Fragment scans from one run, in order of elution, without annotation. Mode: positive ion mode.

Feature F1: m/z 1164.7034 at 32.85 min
mz: 248.854,305.019,599.258,617.103,619.089,783.055,819.285,823.440,875.305,877.244,887.088,914.792,915.523,916.679,917.547,945.343,976.435,977.481,978.462,1013.333,1063.394,1065.418,1131.172,1132.297,1133.415,1145.163,1146.370,1147.333
Abundance: 13,5,7,7,13,4,4,4,4,4,5,5,8,7,5,6,8,15,5,5,4,4,37,30,23,100,59,36

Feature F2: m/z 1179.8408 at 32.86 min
mz: 363.151,406.101,453.116,562.227,617.166,633.201,636.958,697.597,857.417,907.330,952.048,967.492,1048.926,1081.700,1100.173,1107.166,1120.737,1122.138,1141.470,1142.461,1143.328,1146.690,1159.319,1160.250,1161.103,1161.815,1162.822,1177.687
Abundance: 47,12,21,21,71,13,45,11,16,26,14,13,12,14,10,16,10,21,27,12,11,14,27,15,25,13,33,100

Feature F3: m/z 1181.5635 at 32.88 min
mz: 322.816,340.907,360.936,362.941,406.051,453.112,562.217,617.014,618.280,619.087,620.029,636.964,639.059,797.575,874.654,889.260,907.224,908.197,908.968,967.293,997.552,1015.918,1071.672,1139.708,1145.908,1163.427,1164.363,1179.247
Abundance: 3,11,3,10,3,2,3,5,10,19,3,13,100,7,2,2,2,2,2,8,2,2,2,3,7,11,4,5

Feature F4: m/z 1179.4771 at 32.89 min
mz: 406.085,545.453,566.086,617.087,637.099,651.567,721.656,773.205,795.331,887.273,909.604,911.512,914.047,929.593,967.336,968.609,1049.817,1053.661,1083.524,1110.606,1115.314,1117.007,1119.768,1136.733,1149.946,1159.228,1177.213,1177.939
Abundance: 26,38,29,63,56,26,24,38,32,34,26,30,29,27,28,79,26,24,24,25,26,26,38,31,46,37,100,36

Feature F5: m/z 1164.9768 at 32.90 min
mz: 249.006,304.988,340.909,599.150,601.151,616.994,619.098,823.469,835.067,849.363,870.236,915.421,916.474,917.489,943.327,970.341,976.259,977.378,978.402,1037.191,1041.399,1131.313,1132.426,1133.288,1144.220,1145.351,1146.350,1147.260
Abundance: 25,4,5,6,4,6,12,4,7,3,6,12,8,5,3,3,4,16,6,3,3,44,39,23,9,100,74,49

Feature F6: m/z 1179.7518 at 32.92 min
mz: 259.204,339.121,362.415,363.034,406.195,515.332,566.977,617.101,637.080,776.703,886.151,903.042,907.164,914.582,917.996,967.317,1032.827,1052.335,1063.783,1116.726,1147.501,1152.684,1159.131,1160.416,1161.468,1162.359,1163.006,1177.418
Abundance: 24,22,55,77,34,24,24,75,100,26,33,21,24,19,25,92,28,26,23,23,24,20,20,42,45,40,24,45

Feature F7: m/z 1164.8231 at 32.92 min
mz: 248.852,599.140,601.149,617.075,619.019,620.174,823.484,861.402,887.361,889.245,903.903,915.549,916.739,941.326,946.198,976.729,977.558,978.532,1081.081,1127.303,1130.058,1131.323,1132.380,1133.273,1145.318,1146.316,1147.235,1163.237
Abundance: 18,6,4,6,11,3,4,3,3,4,3,10,4,3,3,3,14,8,3,3,3,39,24,14,100,61,39,3

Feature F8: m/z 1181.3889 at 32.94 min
mz: 304.910,340.815,362.895,562.438,601.205,617.097,618.288,619.101,619.807,636.994,639.261,797.569,798.346,858.221,889.105,907.238,909.359,910.193,917.281,967.576,968.193,997.561,1144.834,1145.939,1163.396,1164.449,1165.617,1179.535
Abundance: 8,62,16,5,4,43,66,100,8,21,14,7,4,6,9,8,4,5,6,4,4,7,5,4,38,9,5,12

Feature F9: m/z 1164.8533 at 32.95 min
mz: 248.996,305.047,323.009,340.947,616.881,619.064,886.346,889.291,890.242,914.284,915.485,916.521,931.107,945.275,976.455,977.453,978.503,987.285,995.416,1127.359,1128.315,1130.970,1131.692,1132.509,1133.490,1145.197,1146.254,1147.324
Abundance: 24,5,5,14,6,17,4,5,6,7,10,6,4,4,10,24,11,5,6,5,5,33,27,18,24,100,80,55

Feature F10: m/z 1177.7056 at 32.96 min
mz: 265.796,410.878,549.896,578.581,586.888,772.978,775.235,776.782,802.032,838.368,849.040,890.406,897.634,949.743,1003.437,1008.218,1041.819,1092.437,1093.503,1123.346,1124.054,1141.515,1142.166,1157.335,1159.445,1160.270,1164.808,1175.567
Abundance: 15,16,13,25,20,20,19,13,16,25,18,18,19,17,24,40,27,20,24,45,16,55,22,18,30,28,23,100

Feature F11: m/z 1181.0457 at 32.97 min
mz: 304.942,322.897,340.941,362.858,406.125,563.570,617.086,618.098,618.890,637.077,638.270,795.376,887.188,887.987,889.328,903.123,904.338,907.305,908.152,968.300,1119.415,1144.225,1145.431,1161.677,1162.638,1163.286,1164.231,1178.406
Abundance: 6,8,66,20,8,5,51,28,100,31,5,7,11,8,7,5,4,5,12,5,5,8,13,5,7,66,5,6

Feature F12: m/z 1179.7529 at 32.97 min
mz: 317.034,362.933,439.534,517.982,614.826,617.186,634.944,637.078,675.447,788.036,794.624,906.804,932.247,967.572,968.365,985.266,1089.439,1125.280,1129.986,1132.638,1133.655,1144.387,1149.194,1159.155,1161.060,1162.351,1177.210,1178.023
Abundance: 12,54,9,16,12,26,16,100,14,10,10,16,16,16,12,10,11,26,10,11,9,23,12,14,13,27,44,30

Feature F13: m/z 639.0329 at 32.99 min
mz: 208.825,270.952,288.944,344.924,362.832,363.942,391.109,451.143,453.125,454.136,471.145,472.554,485.172,527.195,545.181,605.622,607.013,608.218,621.133,622.150,637.251
Abundance: 11,36,3,2,45,2,6,1,100,6,5,1,2,7,1,1,25,3,33,3,2

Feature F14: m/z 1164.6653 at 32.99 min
mz: 248.919,340.945,599.170,617.097,617.954,619.094,620.201,869.426,887.235,889.405,890.377,915.548,916.399,917.584,919.311,969.262,976.344,977.505,995.280,1039.340,1130.513,1131.274,1132.243,1133.435,1145.174,1146.265,1147.332,1162.717
Abundance: 9,7,7,7,5,21,4,4,3,5,5,8,4,5,3,3,6,13,3,4,4,27,32,17,100,76,35,4

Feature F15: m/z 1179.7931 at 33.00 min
mz: 362.971,406.247,557.843,562.585,615.511,617.001,618.274,619.428,632.477,636.956,796.091,797.448,799.405,860.284,885.006,897.159,907.183,939.352,967.295,1121.737,1125.151,1143.526,1155.575,1159.291,1160.445,1162.365,1163.396,1178.270
Abundance: 100,26,9,8,11,30,16,14,9,47,12,11,8,12,8,7,11,10,39,11,10,10,8,7,32,13,18,70

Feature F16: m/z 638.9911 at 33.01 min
mz: 177.176,209.015,270.905,288.957,362.885,363.911,391.263,392.323,451.091,453.149,454.101,471.179,472.132,485.088,501.019,513.205,527.261,545.372,547.151,607.048,608.025,620.956,622.018,637.293
Abundance: 1,9,39,4,64,2,6,1,2,100,5,3,2,3,2,2,9,2,1,23,2,34,4,3

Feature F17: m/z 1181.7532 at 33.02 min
mz: 270.781,304.916,322.989,340.948,341.908,363.008,406.259,453.165,615.581,616.988,618.040,618.921,619.890,637.002,639.111,883.630,884.906,887.130,889.131,898.812,907.222,908.392,909.219,997.278,1145.452,1163.279,1164.231,1165.318
Abundance: 1,3,1,20,1,13,1,3,2,7,12,37,3,16,100,2,1,1,4,1,3,2,9,2,2,12,4,2

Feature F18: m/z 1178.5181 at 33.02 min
mz: 248.970,517.168,633.297,639.080,655.609,771.176,793.663,835.534,883.416,902.827,905.053,922.028,967.525,979.119,994.303,1048.826,1082.070,1105.801,1115.339,1122.062,1130.832,1140.780,1142.748,1158.201,1159.541,1160.160,1161.029,1171.285
Abundance: 30,24,15,41,25,22,26,23,19,20,15,22,27,21,32,36,35,15,16,47,19,18,97,26,100,36,31,20

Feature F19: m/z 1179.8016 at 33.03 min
mz: 288.969,322.859,340.699,362.879,479.239,529.721,562.360,566.424,616.961,617.954,637.036,795.139,903.488,907.053,967.366,968.202,1033.722,1041.620,1064.551,1096.375,1101.589,1124.664,1143.367,1157.132,1161.690,1164.236,1166.215,1177.455
Abundance: 17,10,20,18,10,11,17,17,51,10,100,17,18,12,18,26,9,13,11,13,11,10,13,24,24,9,11,38

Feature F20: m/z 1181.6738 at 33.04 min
mz: 248.892,304.901,308.809,322.951,340.921,362.841,617.076,618.214,619.048,620.138,636.454,637.106,638.155,639.057,887.957,906.982,908.128,909.215,935.724,967.959,1041.415,1120.419,1145.453,1162.711,1163.403,1164.382,1165.439,1179.209
Abundance: 2,6,4,4,53,22,24,45,61,5,2,37,6,100,4,3,3,12,3,4,2,2,4,5,25,5,3,4

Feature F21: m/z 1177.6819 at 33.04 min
mz: 308.772,633.348,636.860,644.325,819.159,827.416,834.601,890.779,904.329,909.472,921.660,928.826,932.518,962.116,983.499,1004.444,1005.667,1019.575,1037.660,1109.260,1116.381,1120.973,1132.379,1140.807,1143.190,1159.280,1160.377,1175.467
Abundance: 13,11,19,11,13,13,16,28,20,26,16,18,18,13,19,13,12,17,11,15,15,19,26,35,17,40,12,100

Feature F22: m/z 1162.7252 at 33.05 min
mz: 230.812,248.952,617.029,629.380,781.237,815.294,821.476,823.408,863.266,869.056,887.209,889.441,913.620,914.704,915.349,975.394,976.432,977.482,995.117,1125.222,1127.455,1129.529,1131.172,1142.390,1143.463,1144.337,1145.315,1146.327
Abundance: 5,13,29,6,8,5,5,5,6,7,7,11,10,10,10,37,42,19,9,6,7,11,49,5,56,59,100,5

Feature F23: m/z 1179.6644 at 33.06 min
mz: 340.913,362.898,406.354,453.024,614.814,617.226,627.563,635.095,637.149,639.209,696.464,760.920,787.496,907.034,907.635,924.513,929.114,967.191,968.334,995.447,1031.793,1142.256,1154.105,1160.928,1161.648,1163.718,1176.568,1178.078
Abundance: 14,27,11,14,12,61,10,9,100,11,10,14,10,27,15,9,13,45,52,10,12,11,30,29,32,14,14,31

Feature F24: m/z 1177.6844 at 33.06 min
mz: 282.930,309.314,341.116,435.414,564.464,587.175,698.344,729.129,838.799,902.032,905.381,911.579,921.456,971.374,1008.434,1025.492,1037.555,1064.461,1075.329,1090.507,1091.921,1131.575,1140.328,1156.869,1158.635,1160.496,1168.689,1175.250
Abundance: 16,21,15,16,17,43,21,29,16,33,20,26,28,21,19,21,19,36,18,25,35,15,28,18,18,33,26,100

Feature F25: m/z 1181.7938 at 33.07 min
mz: 270.943,304.822,309.068,322.940,340.863,341.802,362.765,453.109,616.625,617.265,617.998,618.861,620.374,637.153,638.208,638.984,888.672,889.306,907.128,909.283,967.227,1145.265,1151.219,1160.522,1162.156,1163.125,1164.398,1179.872
Abundance: 3,2,2,3,34,2,24,3,8,9,11,60,3,37,7,100,2,4,6,18,2,3,2,3,2,14,4,2

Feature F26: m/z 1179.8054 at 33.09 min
mz: 290.822,340.933,362.941,406.146,529.511,562.161,587.319,614.683,615.679,617.096,618.226,637.146,794.818,886.342,902.079,903.152,906.627,907.317,930.810,967.276,968.264,1045.270,1062.877,1110.867,1144.359,1160.202,1161.596,1162.615
Abundance: 9,80,95,8,9,8,9,20,12,100,34,91,22,8,10,9,9,30,13,34,11,15,8,9,27,13,11,16

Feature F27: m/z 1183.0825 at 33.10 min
mz: 270.830,340.821,362.918,453.164,617.025,618.313,619.172,619.998,621.021,637.004,638.050,639.161,640.115,907.129,909.238,910.117,1164.413,1167.193
Abundance: 2,3,16,2,1,2,3,2,3,20,4,100,11,2,8,3,1,2

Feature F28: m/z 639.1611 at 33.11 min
mz: 209.005,270.830,288.917,344.972,362.899,363.901,391.241,451.155,453.048,454.227,471.229,485.256,527.153,607.144,618.948,621.082,622.119,636.971
Abundance: 6,27,3,1,100,2,4,2,60,5,3,1,6,12,1,20,4,4

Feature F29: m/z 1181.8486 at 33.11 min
mz: 248.908,270.935,304.982,322.887,330.975,340.923,362.860,451.203,453.264,616.472,617.213,618.353,619.041,620.166,637.092,638.299,639.040,888.475,889.401,907.140,908.088,909.262,997.580,1145.221,1161.458,1163.327,1165.505,1179.554
Abundance: 3,3,4,2,2,56,40,2,4,7,19,40,39,3,55,19,100,2,3,13,3,17,5,2,3,18,2,3

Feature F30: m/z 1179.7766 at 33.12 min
mz: 304.849,308.938,322.883,340.939,341.925,362.832,560.203,600.094,614.270,615.096,615.870,617.035,618.132,637.065,699.004,797.287,905.996,907.024,968.225,1092.867,1126.833,1130.155,1135.682,1144.314,1145.026,1154.782,1161.317,1162.403
Abundance: 10,5,4,83,5,62,5,5,12,13,13,100,42,79,4,5,4,16,6,6,5,6,5,10,4,6,14,28

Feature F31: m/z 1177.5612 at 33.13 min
mz: 341.116,342.229,428.755,452.179,508.143,515.407,533.225,614.759,901.926,904.285,911.251,929.214,963.544,966.120,1024.983,1077.216,1083.483,1087.170,1115.360,1118.796,1138.883,1143.272,1157.180,1159.218,1160.458,1167.228,1167.852,1175.512
Abundance: 34,14,18,17,15,14,16,46,88,100,21,35,39,18,14,22,75,19,33,31,25,25,54,34,16,23,23,53

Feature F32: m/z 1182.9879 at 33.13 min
mz: 270.846,340.936,362.829,453.230,618.026,618.961,620.005,620.986,637.059,638.948,640.164,907.082,908.414,909.211,910.231,1164.398,1167.213
Abundance: 3,3,23,2,2,4,2,2,27,100,8,4,2,11,2,1,1

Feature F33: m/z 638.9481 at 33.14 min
mz: 208.975,270.902,288.817,362.875,363.925,391.248,451.174,453.069,454.042,471.176,485.220,527.052,606.962,620.969,622.099,637.117
Abundance: 5,25,3,100,3,2,3,43,2,2,1,5,11,17,1,4

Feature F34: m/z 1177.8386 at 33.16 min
mz: 305.060,325.054,355.008,485.301,564.415,595.135,738.309,859.693,886.117,903.266,904.292,905.179,907.336,910.147,911.568,959.077,1108.414,1117.896,1118.509,1119.195,1123.610,1144.359,1156.197,1157.915,1158.809,1159.567,1160.902,1175.146
Abundance: 27,43,39,35,35,27,44,75,26,83,89,97,26,30,36,63,37,52,27,36,33,58,44,79,37,63,100,48

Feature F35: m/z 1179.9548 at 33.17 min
mz: 248.918,270.932,291.061,304.862,322.981,340.848,341.727,362.874,451.052,562.172,599.035,614.650,615.773,616.987,617.909,637.086,885.316,886.459,887.428,907.240,933.555,957.032,967.153,1117.985,1143.413,1160.136,1161.256,1162.516
Abundance: 5,9,3,4,9,56,4,71,3,4,3,31,10,73,30,100,3,5,4,30,2,2,4,4,3,3,7,9

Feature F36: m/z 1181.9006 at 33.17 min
mz: 270.806,304.877,322.898,330.933,340.929,341.934,362.796,363.873,451.213,453.137,614.547,615.414,617.036,618.344,619.029,637.033,638.171,639.131,885.051,907.154,908.324,909.278,933.109,967.146,997.521,1151.209,1162.706,1163.374
Abundance: 7,2,4,2,31,2,69,4,2,2,2,3,11,19,25,100,18,92,2,22,9,27,2,2,2,3,5,11

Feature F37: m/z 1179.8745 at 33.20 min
mz: 248.870,270.886,304.934,309.092,322.799,340.918,342.021,362.918,599.098,614.543,615.646,616.985,618.074,635.165,637.107,796.656,886.650,907.178,924.801,968.541,1009.290,1124.786,1126.206,1129.059,1143.294,1160.614,1161.419,1162.297
Abundance: 4,2,7,2,5,59,5,63,3,37,12,73,11,2,100,2,6,38,2,2,3,2,2,2,2,3,9,10

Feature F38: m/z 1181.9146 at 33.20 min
mz: 270.887,305.047,322.898,340.911,341.846,344.843,362.914,364.024,451.099,614.976,616.154,617.028,618.201,618.994,637.068,638.005,639.021,887.301,889.325,907.039,908.109,909.324,933.421,997.511,1145.290,1161.487,1162.612,1163.311
Abundance: 4,2,3,27,3,2,77,2,2,4,3,9,12,24,100,22,51,2,2,24,9,17,1,2,2,2,3,8

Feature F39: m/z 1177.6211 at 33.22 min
mz: 283.025,342.122,445.352,469.119,562.170,564.420,615.123,633.437,661.245,732.931,830.379,853.452,864.231,891.277,902.345,907.554,911.744,937.567,946.815,989.289,1048.764,1054.972,1066.215,1104.790,1109.311,1143.080,1159.675,1175.404
Abundance: 17,13,16,13,31,13,13,33,15,24,20,24,14,14,19,16,37,12,28,20,20,14,13,17,14,38,67,100

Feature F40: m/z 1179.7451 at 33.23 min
mz: 270.856,290.939,304.995,308.946,322.885,340.887,341.861,362.842,450.984,515.076,581.302,599.066,614.663,616.895,617.894,619.125,634.949,637.134,795.137,886.276,887.289,903.790,907.012,967.391,1143.667,1161.322,1162.344,1177.341
Abundance: 2,5,7,2,12,94,8,59,3,2,2,4,54,100,14,2,4,88,2,3,6,5,34,6,2,13,6,2

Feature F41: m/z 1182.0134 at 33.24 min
mz: 270.941,322.848,340.849,342.063,344.977,362.893,363.883,451.145,453.207,614.520,615.230,615.950,616.976,618.076,619.060,636.937,638.068,639.145,889.141,907.064,908.168,909.212,933.512,935.344,997.336,1149.307,1163.422,1164.482
Abundance: 5,1,15,2,1,84,4,2,2,1,1,1,5,7,12,100,21,54,2,22,8,16,1,1,1,2,4,1

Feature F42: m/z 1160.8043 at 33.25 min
mz: 290.881,338.161,340.819,407.459,433.481,489.261,511.146,565.153,599.004,601.267,642.882,699.055,711.296,821.490,885.134,913.645,945.609,973.444,975.522,1071.800,1111.574,1125.370,1126.580,1129.381,1141.246,1141.864,1143.322,1158.278
Abundance: 7,11,18,8,7,10,7,7,10,7,8,14,7,12,12,16,10,19,69,11,12,7,7,41,12,21,100,17

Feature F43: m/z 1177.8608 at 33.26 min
mz: 322.909,340.806,456.174,498.396,564.318,572.263,614.847,615.747,650.983,820.524,822.401,902.214,903.099,905.489,1013.459,1082.622,1115.761,1116.794,1124.863,1130.700,1132.184,1133.962,1141.519,1157.989,1159.157,1160.205,1175.545,1177.847
Abundance: 24,100,11,14,11,18,67,27,11,14,20,12,19,19,11,24,14,11,14,63,12,26,46,55,36,24,46,20

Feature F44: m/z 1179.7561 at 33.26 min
mz: 249.019,270.905,290.903,304.860,322.985,340.820,341.910,344.894,362.971,451.174,613.392,614.768,616.888,618.128,635.010,636.994,887.026,907.176,966.979,968.191,975.399,1028.810,1076.014,1143.651,1149.397,1160.357,1161.274,1162.280
Abundance: 6,2,2,7,5,100,4,2,40,2,3,54,83,6,5,52,11,25,3,3,2,2,2,2,4,3,11,4

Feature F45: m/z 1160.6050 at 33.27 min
mz: 338.272,340.772,545.199,585.266,621.294,627.367,713.030,779.390,820.267,821.560,871.428,907.194,913.831,945.190,946.273,975.428,976.773,985.384,1001.431,1030.182,1076.581,1111.467,1122.956,1129.574,1140.344,1141.447,1143.424,1158.337
Abundance: 17,20,10,11,16,16,15,12,12,50,8,9,22,16,17,80,14,16,11,8,15,28,12,43,8,24,100,18

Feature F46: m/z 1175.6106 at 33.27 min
mz: 348.241,472.997,576.886,585.954,627.057,628.292,637.050,645.230,667.308,715.303,750.107,816.271,834.121,870.280,897.260,902.222,918.577,1000.638,1009.743,1023.156,1063.578,1075.114,1082.334,1139.119,1155.584,1156.645,1157.370,1173.380
Abundance: 21,54,28,28,73,42,22,23,38,22,21,30,30,43,20,31,24,24,67,22,27,21,61,25,56,67,50,100

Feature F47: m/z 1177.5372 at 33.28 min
mz: 248.814,290.819,308.967,323.054,326.949,340.904,562.392,563.465,569.120,614.508,615.242,615.975,732.448,792.893,900.123,902.269,930.532,1023.635,1066.642,1098.285,1140.718,1141.576,1143.295,1149.003,1158.516,1159.344,1160.288,1175.382
Abundance: 5,4,7,7,6,100,11,7,5,58,29,6,6,4,8,5,9,6,5,7,6,10,6,12,12,13,29,19

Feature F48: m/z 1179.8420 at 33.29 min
mz: 248.965,270.998,290.934,305.008,308.901,322.952,340.937,341.861,342.882,362.825,562.385,614.015,614.723,616.153,617.081,618.083,635.078,637.107,884.734,886.340,887.186,906.578,907.214,933.374,967.252,995.290,1159.668,1161.321
Abundance: 6,7,3,11,2,10,100,6,2,60,2,7,43,14,58,3,4,95,2,6,3,5,24,2,2,2,2,8

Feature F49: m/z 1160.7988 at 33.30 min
mz: 248.879,280.978,290.997,304.786,322.921,341.032,368.022,699.244,821.548,889.386,913.417,947.378,947.980,973.403,975.367,976.297,1101.884,1102.546,1113.646,1123.515,1125.828,1129.303,1132.451,1141.468,1142.250,1143.388,1144.438,1158.375
Abundance: 8,8,9,13,15,17,14,9,29,9,34,10,8,9,100,12,37,9,10,11,11,18,10,19,16,76,8,23

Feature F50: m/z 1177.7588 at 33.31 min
mz: 248.951,304.779,322.823,340.961,341.906,362.994,486.983,562.317,564.463,614.808,787.245,819.079,884.225,902.079,905.971,907.108,1003.921,1076.661,1097.306,1122.264,1143.099,1155.872,1157.472,1158.298,1159.424,1160.060,1160.760,1175.508
Abundance: 7,13,19,100,5,6,5,12,6,53,3,5,10,7,3,8,10,6,7,7,4,7,8,18,8,4,6,5

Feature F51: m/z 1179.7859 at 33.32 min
mz: 248.874,270.992,290.951,305.007,322.990,340.972,341.828,342.850,362.931,599.101,605.121,614.515,615.626,616.588,617.261,635.091,637.154,885.556,886.691,887.379,907.251,995.409,1143.112,1159.570,1160.436,1161.193,1162.328,1177.733
Abundance: 4,2,2,9,5,100,7,4,24,3,1,55,8,15,37,2,23,2,10,1,10,1,3,2,4,10,2,5

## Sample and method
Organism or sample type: Natranaeroarchaeum aerophilus
Instrument: LTQ XL
Material: archaeal biomass lipid extract
Setting: hypersaline lake isolate
Data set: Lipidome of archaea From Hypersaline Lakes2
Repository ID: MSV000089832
